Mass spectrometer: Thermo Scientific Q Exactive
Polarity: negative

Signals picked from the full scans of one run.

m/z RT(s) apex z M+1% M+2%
178.014 256 6.2e4 - - -
117.019 256 5.8e4 - - -
139.015 256 5.6e4 - - -
166.014 256 5.5e4 - - -
139.076 256 5.4e4 - - -
167.836 256 5.4e4 - - -
178.051 256 5.3e4 - - -
211.134 256 5.2e4 - - -
173.118 256 4.9e4 - - -
170.082 256 4.8e4 - - -
141.046 256 4.6e4 - - -
159.102 256 4.6e4 - - -
100.004 256 4.4e4 - - -
215.082 256 4.4e4 - - -
117.055 256 4.2e4 - - -
112.015 256 4.0e4 - - -
134.024 256 3.8e4 - - -
156.030 257 4.0e5 - - -
766.539 257 3.3e5 - - -
85.029 257 2.8e5 - - -
184.061 257 2.7e5 - - -
138.019 257 2.6e5 - - -
154.051 257 2.3e5 - - -
98.025 257 2.0e5 - - -
218.093 257 2.0e5 - - -
215.015 257 1.7e5 - - -
195.088 257 1.4e5 - - -
141.092 257 1.3e5 - - -
84.020 257 1.3e5 - - -
150.056 257 1.2e5 - - -
185.118 257 1.1e5 - - -
140.035 257 1.1e5 - - -
134.894 257 9.8e4 - - -
124.040 257 9.8e4 - - -
170.046 257 8.7e4 - - -
94.030 257 8.1e4 - - -
196.061 257 7.8e4 - - -
738.507 257 7.7e4 - - -
261.034 257 7.5e4 - - -
125.035 257 7.2e4 - - -
176.035 257 6.9e4 - - -
157.087 257 6.9e4 - - -
122.025 257 6.7e4 - - -
217.012 257 6.2e4 - - -
187.097 257 5.6e4 - - -
127.076 257 5.6e4 - - -
186.067 257 5.2e4 - - -
169.087 257 4.8e4 - - -
136.863 257 4.6e4 - - -
126.019 257 4.6e4 - - -
324.135 257 4.2e4 - - -
236.997 257 4.2e4 - - -
113.035 257 4.1e4 - - -
137.035 257 3.7e4 - - -
87.045 259 4.0e5 - - -
184.051 259 2.9e5 - - -
165.078 259 1.8e5 - - -
263.115 259 1.1e5 - - -
137.083 259 6.9e4 - - -
297.134 259 4.6e4 - - -
146.908 260 1.9e5 - - -
868.606 260 9.4e4 1 46 -
870.585 260 7.6e4 1 47 -
95.010 262 1.0e5 - - -
840.575 262 6.6e4 1 54 -
842.554 262 6.3e4 - - -
306.103 262 4.4e4 - - -
194.906 263 1.2e5 - - -
279.092 263 5.0e4 - - -
197.093 263 4.0e4 - - -
336.898 265 9.8e4 - - -
232.924 265 7.1e4 - - -
194.940 265 5.7e4 - - -
193.108 265 4.5e4 - - -
155.947 265 4.3e4 - - -
251.097 266 7.4e4 - - -
281.108 266 4.5e4 - - -
816.575 266 4.3e4 1 50 -
818.554 266 3.9e4 - - -
168.056 268 7.7e4 - - -
257.925 268 4.4e4 - - -
187.051 269 1.8e5 1 9 -
172.061 269 7.9e4 - - -
295.086 269 5.7e4 - - -
263.052 271 5.5e4 - - -
200.056 271 5.0e4 - - -
181.062 272 3.5e5 1 10 -
276.931 272 1.2e5 - - -
94.951 272 1.1e5 - - -
222.990 272 6.6e4 - - -
95.980 273 3.4e5 - - -
96.977 273 2.2e5 - - -
130.931 273 1.5e5 - - -
258.921 273 1.5e5 - - -
99.006 273 1.5e5 - - -
132.929 273 6.2e4 - - -
96.985 273 5.3e4 - - -
120.016 275 1.1e5 - - -
95.010 275 1.1e5 - - -
166.983 275 1.0e5 - - -
173.957 275 9.5e4 - - -
78.986 275 7.2e4 - - -
174.954 275 5.8e4 - - -
146.082 275 5.3e4 - - -
188.905 275 4.6e4 - - -
298.913 275 4.5e4 - - -
100.985 276 5.7e4 - - -
135.031 278 4.9e4 - - -
77.969 279 4.4e4 - - -
106.041 281 9.4e4 - - -
278.000 281 8.3e4 - - -
196.994 282 3.0e5 - - -
94.951 284 9.6e4 - - -
156.998 284 7.3e4 - - -
313.931 285 5.1e4 - - -
221.030 285 4.5e4 - - -
235.953 287 3.7e5 - - -
105.989 287 6.6e4 - - -
236.953 287 4.7e4 - - -
124.051 288 1.8e5 - - -
137.027 290 3.8e4 - - -
121.014 293 9.1e4 - - -
300.968 294 7.6e4 - - -
205.062 296 9.0e4 - - -
212.068 296 5.7e4 - - -
134.973 297 7.2e4 - - -
220.179 297 3.8e4 - - -
109.041 299 3.0e5 1 6 -
94.951 299 9.7e4 - - -
157.997 299 7.9e4 - - -
168.066 299 3.7e4 - - -
136.040 301 1.5e5 - - -
105.038 301 1.0e5 - - -
514.284 301 5.0e4 - - -
247.120 303 1.2e5 - - -
221.104 303 1.1e5 - - -
158.126 303 4.6e4 - - -
95.010 304 9.8e4 - - -
158.124 304 8.0e4 - - -
119.035 304 3.8e4 - - -
120.020 306 7.7e4 - - -
156.991 306 4.8e4 - - -
335.125 307 1.8e5 1 20 -
305.114 307 5.5e4 - - -
184.061 307 4.7e4 - - -
398.120 307 4.1e4 - - -
209.045 309 2.0e5 1 12 -
149.944 309 4.3e4 - - -
110.025 310 1.1e5 - - -
224.165 313 5.2e4 - - -
148.906 315 8.0e4 - - -
159.009 316 7.8e4 - - -
151.051 316 4.0e4 - - -
283.083 318 9.9e4 1 15 -
147.946 319 9.7e4 - - -
147.032 319 5.9e4 - - -
215.837 319 5.5e4 - - -
148.906 321 8.2e4 - - -
176.983 321 7.2e4 - - -
149.043 321 6.9e4 - - -
242.176 321 6.4e4 - - -
94.951 322 8.3e4 - - -
95.010 322 7.8e4 - - -
157.998 322 7.2e4 - - -
111.020 322 6.7e4 - - -
219.175 324 2.5e5 - - -
158.125 324 6.3e4 - - -
158.126 324 5.1e4 - - -
147.066 325 1.0e5 - - -
86.025 327 1.5e5 - - -
224.803 327 9.9e4 - - -
146.966 328 1.6e5 - - -
119.947 328 1.5e5 - - -
71.013 328 5.9e4 - - -
121.944 328 5.4e4 - - -
74.962 328 5.1e4 - - -
246.056 330 8.7e4 - - -
346.091 330 6.4e4 - - -
209.934 330 6.3e4 - - -
286.912 330 6.1e4 - - -
125.035 330 4.6e4 - - -
226.801 330 4.3e4 - - -
156.018 330 3.8e4 - - -
210.931 331 2.5e5 - - -
250.981 331 1.9e5 - - -
96.009 331 9.3e4 - - -
252.978 331 6.8e4 - - -
312.908 333 1.1e5 1 23 46
137.986 334 6.7e4 - - -
203.034 336 2.1e5 - - -
223.029 336 1.9e5 - - -
225.026 336 1.8e5 - - -
327.077 336 1.4e5 1 11 29
205.031 336 6.2e4 - - -
240.054 336 4.3e4 - - -
266.078 336 4.0e4 - - -
329.152 337 3.3e5 1 16 28
152.883 337 5.8e4 - - -
227.023 337 5.3e4 - - -
210.034 337 4.7e4 - - -
